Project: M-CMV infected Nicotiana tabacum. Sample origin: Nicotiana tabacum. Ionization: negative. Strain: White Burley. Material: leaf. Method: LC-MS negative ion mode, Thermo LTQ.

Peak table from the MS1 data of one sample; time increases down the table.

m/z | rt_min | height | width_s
743.6 | 5.85 | 2.1e4 | 5
429.0 | 5.85 | 9.4e3 | 4
819.7 | 5.85 | 8.7e3 | 9
646.8 | 5.86 | 6.0e4 | 25
309.4 | 5.86 | 3.2e4 | 2
620.8 | 5.86 | 2.6e4 | 21
661.8 | 5.86 | 7.5e3 | 9
445.5 | 5.87 | 1.6e5 | 45
759.7 | 5.87 | 3.8e4 | 26
517.6 | 5.87 | 2.3e4 | 9
744.6 | 5.87 | 1.9e4 | 4
790.7 | 5.87 | 1.2e4 | 44
747.3 | 5.87 | 9.7e3 | 5
506.1 | 5.87 | 7.8e3 | 3
820.8 | 5.87 | 7.7e3 | 8
559.6 | 5.87 | 8.4e4 | 10
648.8 | 5.87 | 1.9e4 | 24
644.8 | 5.87 | 1.3e4 | 10
632.7 | 5.87 | 1.2e4 | 20
679.4 | 5.87 | 1.0e4 | 3
620.0 | 5.87 | 8.1e3 | 7
745.3 | 5.89 | 8.0e4 | 5
341.5 | 5.89 | 1.0e4 | 2
595.8 | 5.89 | 8.6e3 | 3
637.5 | 5.89 | 9.1e3 | 6
480.5 | 5.93 | 1.2e5 | 2
570.1 | 5.93 | 3.6e4 | 2
542.0 | 5.93 | 3.5e4 | 2
556.2 | 5.93 | 2.7e4 | 2
327.4 | 5.93 | 1.5e4 | 2
397.0 | 5.93 | 4.7e4 | 2
353.0 | 5.93 | 3.7e4 | 2
396.4 | 5.93 | 2.6e4 | 2
279.4 | 5.93 | 1.6e4 | 2
352.4 | 5.94 | 1.0e4 | 4
599.5 | 5.97 | 1.4e5 | 2
598.8 | 5.97 | 2.6e4 | 2
297.4 | 5.97 | 2.0e4 | 2
513.5 | 5.97 | 1.2e4 | 2
674.5 | 5.97 | 1.2e4 | 3
